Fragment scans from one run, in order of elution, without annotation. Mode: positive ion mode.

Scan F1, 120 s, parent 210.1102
210.109 100
197.066 29
196.057 90
184.971 26
181.088 27
164.104 19
162.028 25
149.059 49
143.996 21
127.069 28
113.970 25
112.968 20
105.029 60

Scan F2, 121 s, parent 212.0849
212.083 76
196.063 87
195.037 23
194.151 24
193.127 42
190.089 20
183.083 25
168.095 34
168.045 22
154.059 100
149.050 27
147.112 21
116.066 23

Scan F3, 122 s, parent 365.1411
365.138 100
353.040 5
348.110 4
347.171 5
346.376 5
330.030 5
323.984 4
319.154 6
314.072 6
305.950 6
305.166 6
270.117 5
269.093 9
261.143 4
261.062 8
257.029 4
253.125 6
243.086 7
209.090 5
206.127 7
201.206 6
195.076 5
172.086 7
170.107 8

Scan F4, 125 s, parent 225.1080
225.109 100
223.093 11
219.990 6
213.979 9
209.095 11
207.096 8
202.123 16
202.057 8
201.084 8
200.967 5
184.969 8
180.068 13
177.034 11
167.124 7
166.958 10
154.127 8
141.952 7

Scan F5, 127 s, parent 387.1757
385.673 9
374.115 8
368.247 14
367.164 7
352.133 10
351.163 19
346.167 10
340.142 10
335.060 8
329.090 7
328.062 11
322.139 12
321.149 12
314.122 8
309.033 8
296.185 7
287.979 9
280.117 9
279.130 11
265.112 7
259.059 7
251.111 11
246.058 7
244.126 8
243.131 100
225.079 7
221.062 15
220.117 10
217.017 9
212.100 8
210.076 17
209.129 15
197.127 12
192.062 22
185.107 7
97.031 8

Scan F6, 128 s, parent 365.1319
365.133 100
363.163 8
362.176 4
348.090 4
347.202 3
347.160 7
342.773 8
339.226 5
326.049 3
323.202 5
322.159 4
317.124 5
310.785 4
310.084 5
310.029 4
303.085 5
289.082 4
286.105 3
283.163 3
281.889 4
279.123 4
271.909 6
248.087 5
243.077 5
239.092 4
233.068 4
215.120 4
210.113 7
206.078 5
204.091 3
200.098 4
191.151 4
190.090 8
169.059 7
158.117 4
154.078 6

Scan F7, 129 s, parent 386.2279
386.230 100
384.076 7
370.140 6
369.160 26
365.123 6
358.182 6
358.085 5
351.159 20
351.022 8
349.000 6
342.184 6
342.138 9
340.022 5
339.150 12
333.135 6
323.121 9
321.145 15
321.105 7
313.085 5
309.138 5
305.164 6
303.069 6
256.141 5
251.134 5
243.134 42
235.107 6
228.086 5
227.134 5
210.076 5
203.088 5
201.119 6
195.040 6
173.063 7
144.091 5
132.099 7
109.070 6

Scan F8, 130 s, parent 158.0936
158.093 100
146.039 4
143.073 22
128.945 4
125.001 9
106.992 7

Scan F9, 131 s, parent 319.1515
319.147 100
317.149 54
317.051 10
302.113 9
300.116 14
299.140 10
289.100 9
286.080 6
284.113 10
283.101 6
282.181 6
277.129 54
277.086 7
276.127 6
265.101 5
263.123 9
255.025 6
249.063 7
245.063 7
244.975 7
233.140 6
231.070 5
218.100 9
216.063 9
205.098 6
205.030 5
156.079 7
150.061 5
148.998 5
145.103 8
142.101 6
126.053 9
111.041 5
89.051 6
86.091 6
84.075 5

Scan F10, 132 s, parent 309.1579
309.157 100
307.167 3
303.146 3
297.057 2
290.099 5
290.062 4
289.075 3
280.123 15
276.090 4
275.088 32
273.109 2
272.020 2
270.120 3
269.153 3
260.073 3
248.070 2
231.089 3
225.072 26
217.087 2
203.089 3
201.055 2
193.135 2
192.088 3
181.083 3
181.049 11
173.050 8
165.059 3
163.054 3
153.059 3
129.023 7
110.066 3
91.050 2

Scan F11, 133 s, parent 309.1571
309.158 100
307.162 2
302.102 2
300.114 2
295.229 2
287.691 1
280.121 20
279.134 2
276.087 2
275.093 15
260.161 2
253.086 2
251.087 2
248.106 1
231.064 2
231.040 2
230.073 3
229.156 2
225.076 13
211.109 2
207.030 2
203.089 5
181.046 7
174.126 1
173.048 4
167.093 2
120.059 2

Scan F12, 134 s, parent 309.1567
309.158 100
307.162 8
307.132 4
304.142 3
293.176 3
293.150 3
292.208 3
292.073 2
289.127 3
289.091 2
288.085 3
280.124 13
275.088 12
271.096 3
264.083 3
255.016 3
251.129 3
250.167 3
241.043 3
231.066 3
226.109 5
225.074 22
220.052 4
181.093 3
181.047 4
151.038 2
146.058 5
128.066 2
112.083 4
84.070 3

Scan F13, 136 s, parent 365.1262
363.151 36
359.084 30
356.652 37
352.989 37
350.190 41
347.114 61
331.098 40
324.157 30
321.147 34
309.060 37
302.152 39
300.079 30
268.105 35
249.118 30
244.172 30
244.113 35
243.093 33
226.107 30
221.999 37
221.020 50
215.069 28
204.120 32
203.770 39
194.109 30
185.079 28
183.074 33
182.080 100
178.085 34
172.006 31
165.062 28
163.073 30
161.058 28
143.117 28
125.069 40
106.036 37
84.074 48

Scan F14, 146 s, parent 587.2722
587.271 100
585.256 6
584.273 8
580.932 7
570.286 12
569.310 10
569.278 15
560.542 6
552.109 9
541.137 7
531.271 7
505.777 8
496.226 7
485.191 7
480.089 6
479.162 6
454.221 9
420.133 6
417.178 6
408.716 6
338.137 8
316.117 7
307.124 7
300.093 6
298.093 5
276.175 6
275.197 10
273.022 6
272.033 6
271.033 31
258.151 7
253.083 6
204.092 8
199.103 6
188.094 6
156.007 7

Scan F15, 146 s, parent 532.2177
532.219 100
530.659 7
530.242 7
530.208 7
529.241 11
516.164 5
511.103 6
510.074 6
474.150 18
473.143 94
455.711 5
423.668 5
418.176 6
410.171 6
409.223 5
371.074 5
343.093 5
340.229 6
331.107 5
327.095 6
325.096 8
321.080 6
307.068 6
303.093 5
298.074 6
293.001 6
283.166 9
281.045 10
266.109 5
265.069 5
262.084 5
245.115 8
231.030 5
181.060 7
170.092 5
166.054 5

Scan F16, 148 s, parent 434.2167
434.216 100
432.357 5
432.286 8
432.241 9
432.146 7
431.724 5
429.095 5
423.876 5
418.453 7
417.178 5
416.163 6
415.257 27
414.156 7
412.166 6
412.094 6
398.844 5
389.219 7
384.177 5
376.132 5
341.132 5
334.161 5
323.132 6
309.175 6
306.990 6
291.080 5
261.057 9
257.037 8
256.149 5
252.177 7
196.122 5
193.085 22
183.063 15
156.069 7
153.054 5
133.083 6
132.097 5

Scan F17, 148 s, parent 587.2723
587.271 100
585.285 8
585.256 10
585.213 7
584.263 6
584.220 9
581.198 6
573.177 5
571.281 8
570.268 8
569.257 15
565.652 6
558.048 5
545.100 6
537.241 7
508.528 6
497.185 7
467.674 6
457.738 7
454.142 6
431.688 6
407.713 5
388.155 6
384.183 6
369.735 8
343.114 7
338.172 8
337.110 8
317.152 7
315.082 6
313.079 7
274.102 6
271.135 8
263.150 5
252.124 6
162.044 6

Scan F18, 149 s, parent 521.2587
521.256 100
519.717 3
519.303 5
519.232 6
519.194 5
518.193 3
514.197 3
508.192 3
503.572 3
490.944 3
487.540 2
466.247 3
460.111 3
457.126 3
449.175 3
434.159 2
424.212 3
399.676 3
357.147 3
357.099 3
343.112 3
337.083 3
335.090 4
331.092 4
311.089 3
305.101 3
301.161 3
281.130 4
280.118 2
273.931 3
271.090 3
186.051 2
180.100 3
178.075 3
139.042 4
101.067 3

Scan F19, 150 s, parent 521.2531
521.259 100
519.194 21
518.344 9
511.951 9
511.187 8
510.677 7
500.194 9
481.205 9
471.265 9
458.151 9
441.702 8
407.176 8
407.058 9
401.702 7
391.064 7
384.155 8
378.165 8
369.128 7
368.123 8
360.652 12
342.111 10
338.657 8
337.110 7
329.191 12
325.102 10
293.069 8
291.174 8
291.112 12
287.955 8
279.120 7
203.125 10
173.051 8
158.052 8
156.091 8
150.053 7
86.089 9

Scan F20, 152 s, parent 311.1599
311.160 100
309.164 6
305.083 6
293.144 5
293.105 10
286.139 6
285.210 5
283.155 4
277.041 5
273.068 6
269.074 5
268.152 4
267.072 5
251.123 8
251.091 5
250.104 5
249.140 5
249.108 6
248.120 5
247.078 4
238.087 6
235.201 8
228.119 5
218.090 6
216.138 5
205.057 6
197.006 6
193.049 6
191.079 5
188.067 5
148.114 7
141.063 7
137.019 6
130.062 6
96.038 5
81.064 5

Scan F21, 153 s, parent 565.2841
565.282 100
563.233 5
563.195 6
562.288 3
547.221 2
546.285 2
545.252 2
541.684 2
539.684 2
526.182 2
487.778 2
487.513 2
458.654 2
443.427 2
443.302 3
436.216 2
419.076 3
415.121 2
405.131 2
397.119 2
388.078 2
385.159 2
365.063 2
339.110 2
338.104 5
337.104 19
329.105 2
326.091 2
320.154 3
299.088 2
292.074 2
287.022 2
267.117 2
249.068 2
248.125 2
153.091 2

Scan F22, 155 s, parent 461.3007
461.300 100
459.240 8
459.123 4
458.855 3
458.782 3
447.671 4
446.678 4
444.238 4
444.161 4
419.196 4
415.300 10
415.156 3
398.282 4
397.280 6
390.482 3
364.250 3
343.161 3
328.077 4
327.085 3
327.059 4
319.153 3
317.157 6
302.229 3
302.122 3
286.116 3
252.142 4
238.073 3
229.126 3
223.062 3
210.127 3
206.125 5
203.041 3
186.075 4
179.046 3
178.029 4
147.124 7

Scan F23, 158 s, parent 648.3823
648.387 51
646.410 11
646.217 21
645.296 14
645.208 23
645.016 19
632.354 18
631.349 30
631.306 11
622.023 13
621.174 11
609.301 11
587.299 11
560.213 12
536.011 12
509.307 12
501.152 14
474.138 13
471.200 11
458.666 11
426.198 12
410.663 13
402.656 11
390.125 12
338.113 44
337.103 100
333.087 11
322.132 13
289.115 13
181.051 22
170.049 12
169.099 11
137.016 11
133.080 17
119.045 11
113.063 11

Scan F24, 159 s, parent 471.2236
471.226 100
469.214 8
468.660 5
468.175 5
460.179 4
459.151 5
455.228 5
454.178 5
451.199 4
451.110 4
414.244 5
414.208 4
414.143 4
403.105 5
374.065 5
361.676 5
330.198 4
317.099 4
315.121 7
310.143 4
308.175 4
297.131 5
297.094 4
290.155 4
277.159 6
256.157 5
256.099 4
255.097 14
237.104 4
224.120 5
204.086 5
187.133 4
157.108 13
131.128 4
122.056 4
116.065 4

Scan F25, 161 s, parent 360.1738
360.176 100
358.236 14
358.166 5
344.193 5
322.101 4
304.179 4
287.144 5
286.049 4
285.089 5
276.133 4
267.053 5
264.098 4
254.063 6
252.026 4
238.154 5
229.146 3
228.099 4
215.111 5
211.110 4
211.051 4
207.108 4
202.087 4
199.190 4
188.068 4
163.077 5
152.065 4
148.072 4
146.032 4
124.069 3

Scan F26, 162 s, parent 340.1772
340.177 100
338.188 7
338.109 80
337.177 7
337.115 12
334.903 7
325.148 7
324.146 7
321.155 7
319.074 9
316.074 9
315.144 9
310.904 7
297.099 7
295.979 10
292.170 8
270.065 11
265.147 12
257.063 9
256.167 8
251.057 8
248.125 12
224.953 10
221.098 11
214.110 13
211.058 7
209.085 8
180.100 10
175.111 9
170.161 8
170.081 9
163.061 7
153.129 8
134.085 9
114.048 8
75.038 8

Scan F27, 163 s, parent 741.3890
741.387 100
739.781 2
739.581 3
738.312 2
737.455 2
736.186 2
730.694 2
722.236 2
718.244 2
699.068 2
666.691 2
651.764 2
645.200 2
586.705 2
545.319 2
530.159 2
526.189 2
523.707 2
501.025 2
497.186 2
488.399 2
437.076 2
374.229 2
361.183 2
354.195 2
351.216 2
339.196 2
330.138 2
329.009 2
263.054 3
257.160 2
217.077 2
180.101 2
134.062 2
129.077 2
106.069 2

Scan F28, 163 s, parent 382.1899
382.189 100
380.686 5
380.233 7
380.184 7
380.146 5
374.164 4
370.023 4
368.142 4
366.373 4
347.278 4
343.117 4
342.011 4
341.013 4
339.135 3
321.128 3
318.155 4
317.107 6
303.142 4
301.142 4
300.956 3
261.124 7
260.115 5
259.111 3
252.124 4
243.009 3
240.156 4
235.085 3
208.082 6
198.042 4
180.099 4
164.105 4
162.053 4
161.099 3
160.997 3
145.097 3
134.085 3

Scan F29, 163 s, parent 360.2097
358.094 35
357.873 41
352.190 33
351.690 45
343.146 31
337.182 37
336.150 31
332.171 34
331.139 41
329.072 37
328.091 40
327.704 46
322.699 40
315.163 42
315.125 40
313.106 31
303.176 31
287.070 31
282.066 31
277.092 63
275.173 31
243.126 34
241.135 31
232.061 45
226.062 35
219.116 39
213.045 34
209.145 34
207.126 42
184.045 33
166.082 33
163.076 46
149.020 33
136.066 36
124.071 35
89.055 100

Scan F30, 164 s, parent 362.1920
362.188 100
360.690 9
357.115 6
347.113 6
343.116 12
342.131 8
332.664 7
320.268 7
315.136 7
301.081 10
299.011 7
298.153 7
287.129 10
270.103 11
250.081 8
245.128 6
243.105 6
236.065 8
228.089 7
213.024 6
209.157 7
203.101 9
201.098 8
189.117 7
183.125 10
175.095 8
159.099 7
155.084 6
152.079 7
150.087 7
145.076 6
120.078 9
116.062 6
84.039 7

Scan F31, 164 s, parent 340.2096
340.207 8
338.107 100
332.665 10
327.196 8
309.085 7
304.151 9
288.175 8
288.138 8
288.107 9
280.162 7
278.169 7
277.051 8
268.852 7
252.100 11
233.149 8
233.036 8
225.093 8
221.140 8
200.069 9
194.034 7
189.056 7
188.070 7
183.090 13
183.070 8
177.108 11
168.108 9
162.090 8
134.077 8
133.068 9
131.065 9
117.084 9
116.074 9
109.059 10
102.065 9
91.071 7
89.056 33

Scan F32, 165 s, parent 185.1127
185.113 100
163.112 15
159.969 7
146.964 8
113.959 6
107.080 5
101.972 11
93.030 7

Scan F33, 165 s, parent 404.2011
404.202 100
401.690 4
401.193 3
396.199 3
394.201 3
393.211 6
386.123 3
385.182 4
373.135 5
370.165 5
363.072 4
352.831 4
339.662 3
338.109 3
333.070 3
330.210 3
311.180 3
311.155 3
303.103 4
286.102 3
276.999 6
266.075 4
252.134 9
249.111 3
246.134 3
241.111 5
230.110 3
228.115 3
223.133 4
219.086 4
209.114 3
202.033 3
188.106 4
177.100 6
145.013 3
121.056 3

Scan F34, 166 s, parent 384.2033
384.205 100
382.690 2
382.188 6
381.695 3
381.212 4
370.081 2
366.151 4
338.990 3
328.073 2
327.200 2
325.138 3
322.082 3
317.668 4
313.308 3
309.782 2
297.112 5
297.012 3
290.210 3
285.127 3
283.974 2
279.132 2
276.107 3
253.194 2
241.133 3
225.101 3
220.119 2
207.048 2
180.104 2
177.111 5
166.080 2
158.099 2
157.089 2
137.062 2
131.075 3
111.054 3
89.061 3

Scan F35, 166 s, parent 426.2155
426.216 100
424.202 4
424.179 5
423.718 3
406.174 2
396.872 2
391.092 2
387.075 3
372.105 2
369.104 3
367.030 2
361.828 2
360.201 2
359.091 2
352.680 2
313.123 2
304.173 2
303.171 4
262.134 2
261.129 2
238.097 2
233.111 2
231.115 2
230.107 2
227.073 2
223.100 2
217.107 2
210.088 2
208.102 2
202.051 2
180.104 4
170.041 2
153.051 2
147.047 2
106.049 2
99.037 2

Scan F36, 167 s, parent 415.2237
415.229 6
413.185 8
399.663 6
393.701 6
392.183 9
388.074 10
387.076 7
384.139 6
365.839 7
358.129 10
357.135 100
349.170 7
347.177 6
345.203 6
343.089 6
322.166 8
300.073 6
281.114 8
271.105 6
265.118 6
252.091 8
251.088 35
239.065 8
207.061 25
193.045 7
174.082 5
170.071 6
166.055 7
165.078 10
165.051 39
164.074 7
141.099 5
136.106 6
133.084 5
111.039 8
89.054 16

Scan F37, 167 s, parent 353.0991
353.101 100
351.211 5
351.146 5
346.146 6
340.156 6
334.214 7
334.175 4
329.702 5
320.161 5
317.993 5
317.235 11
317.205 9
307.137 4
306.223 4
306.130 4
299.197 7
299.110 5
293.115 5
285.082 5
283.071 5
278.059 6
274.081 5
273.063 5
235.100 5
225.090 6
222.108 4
197.003 4
190.049 4
189.049 4
185.128 4
183.116 4
173.132 4
163.035 4
97.021 6

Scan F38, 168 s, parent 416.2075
416.206 100
414.255 6
414.215 9
414.161 4
408.161 5
399.336 5
387.068 10
370.063 5
358.412 4
358.137 23
357.133 83
354.096 7
352.150 3
339.018 4
323.121 4
305.155 5
305.126 4
272.100 5
263.081 14
252.133 5
251.091 16
245.071 7
239.069 7
228.056 3
207.063 10
194.073 4
180.097 5
179.072 4
166.060 6
165.052 10
143.083 3
126.055 3
95.045 3

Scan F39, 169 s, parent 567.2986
567.301 100
565.321 8
565.210 5
564.789 5
564.293 10
564.242 4
564.128 4
557.309 4
556.811 7
556.306 7
554.215 3
551.148 3
549.295 3
548.269 4
547.165 4
545.066 3
521.274 3
514.253 3
504.924 4
486.171 4
476.234 3
475.177 4
442.181 4
393.208 3
380.154 4
365.187 3
327.164 5
236.106 3
217.070 4
195.087 4
155.068 4
147.117 4
137.057 4
89.050 6

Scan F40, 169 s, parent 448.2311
448.229 100
446.170 6
446.132 10
445.101 5
437.178 6
433.135 6
427.971 5
422.137 5
404.199 5
403.111 5
400.210 6
393.084 6
390.106 5
389.317 6
381.135 5
381.101 5
376.123 5
364.097 5
341.123 6
322.142 5
317.084 5
308.135 5
307.919 5
300.216 5
285.172 5
271.984 5
253.157 5
241.129 5
188.114 7
182.073 5
145.074 5
138.091 5
135.075 6
133.071 7
98.025 5
87.039 6

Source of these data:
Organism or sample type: Homo sapiens
Mass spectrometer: maXis
Sample: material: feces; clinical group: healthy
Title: DrugMetabolism
